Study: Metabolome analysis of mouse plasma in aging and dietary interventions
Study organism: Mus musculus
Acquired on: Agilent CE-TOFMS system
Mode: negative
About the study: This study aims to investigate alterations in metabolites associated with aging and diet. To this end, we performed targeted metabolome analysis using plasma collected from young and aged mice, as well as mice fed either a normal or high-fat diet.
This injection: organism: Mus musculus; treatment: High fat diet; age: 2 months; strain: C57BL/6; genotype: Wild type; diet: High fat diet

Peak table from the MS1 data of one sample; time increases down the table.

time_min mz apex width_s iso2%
14.50 120.172 7.4e3 5 -
14.50 60.455 4.0e3 6 -
14.50 121.226 2.1e3 6 -
14.50 61.254 2.1e3 6 -
14.50 118.425 1.8e3 6 -
14.50 121.701 1.5e3 10 -
14.50 92.705 1.4e3 9 -
14.51 58.780 4.2e3 5 -
14.51 58.651 3.8e3 6 -
14.51 118.148 2.0e3 7 -
14.51 72.994 1.5e3 64 -
14.52 60.166 6.8e3 14 -
14.52 120.236 5.9e3 6 -
14.52 121.406 1.9e3 7 -
14.53 60.184 6.6e3 7 -
14.53 118.085 1.9e3 8 -
14.53 118.901 1.7e3 6 -
14.54 120.204 5.8e3 4 -
14.54 120.843 2.7e3 8 -
14.54 118.198 1.9e3 5 -
14.55 61.217 2.3e3 6 -
14.58 118.172 2.1e3 5 -
14.58 94.989 1.9e3 11 -
14.58 682.025 1.5e3 35 -
14.59 61.823 1.4e3 6 -
14.60 60.202 6.4e3 5 -
14.60 118.678 1.7e3 4 -
14.60 92.660 1.5e3 6 -
14.61 89.027 2.8e3 9 -
14.61 123.989 2.0e3 9 -
14.61 61.418 1.8e3 8 -
14.62 60.382 4.8e3 4 -
14.62 60.609 3.4e3 8 -
14.62 118.464 1.7e3 7 -
14.62 118.015 1.7e3 5 -
14.63 120.172 7.1e3 5 -
14.63 58.941 4.7e3 7 -
14.63 118.394 1.9e3 5 -
14.63 152.059 1.7e3 50 -
14.64 94.016 4.9e3 79 -
14.64 60.468 4.1e3 5 -
14.64 120.485 3.9e3 8 -
14.64 91.036 2.4e3 8 -
14.65 121.522 1.7e3 4 -
14.67 121.682 1.4e3 5 -
14.68 60.527 3.8e3 6 -
14.68 118.489 1.8e3 5 -
14.69 60.627 3.5e3 5 -
14.69 121.182 2.5e3 5 -
14.69 155.004 2.1e3 62 -
14.70 77.999 3.9e3 4 -
14.70 120.581 3.4e3 5 -
14.70 120.702 3.1e3 5 -
14.70 89.024 2.6e3 9 -
14.70 294.982 1.9e3 166 -
14.70 150.048 1.6e3 37 -
14.71 61.655 1.5e3 11 -
14.72 60.808 2.8e3 5 -
14.72 121.239 2.3e3 7 -
14.72 62.066 1.3e3 3 -
14.73 60.935 2.6e3 4 -
14.74 60.364 4.8e3 7 -
14.74 92.246 4.3e3 12 -
14.74 152.063 1.9e3 4 -
14.74 61.719 1.5e3 5 -
14.76 194.989 2.3e3 11 -
14.78 60.772 3.0e3 6 -
14.78 60.926 2.5e3 9 -
14.78 120.997 2.3e3 4 -
14.79 92.291 3.6e3 9 -
14.79 92.313 3.3e3 14 -
14.79 187.006 2.1e3 9 -
14.80 119.923 7.1e3 5 -
14.81 118.128 2.0e3 4 -
14.81 118.983 1.6e3 5 -
14.81 121.695 1.5e3 5 -
14.83 60.206 6.1e3 6 -
14.83 121.342 2.0e3 8 -
14.83 92.676 1.4e3 4 -
14.84 118.476 1.8e3 8 -
14.86 60.383 4.6e3 7 -
14.86 58.976 4.3e3 9 -
14.87 59.887 8.4e3 7 -
14.87 152.063 1.7e3 5 -
14.88 134.043 3.1e3 44 -
14.89 137.047 2.1e3 120 -
14.89 61.518 1.7e3 7 -
14.90 60.184 6.8e3 25 -
14.91 66.000 1.5e3 27 -
14.93 60.582 3.6e3 3 -
14.93 120.894 2.5e3 5 -
14.93 144.991 2.2e3 5 -
14.94 92.514 2.1e3 7 -
14.96 62.186 1.4e3 6 -
14.97 121.464 1.8e3 4 -
14.99 61.499 1.7e3 8 -
14.99 121.836 1.4e3 10 -
15.00 194.984 2.4e3 9 -
15.00 120.984 2.3e3 7 -
15.00 121.342 2.0e3 4 -
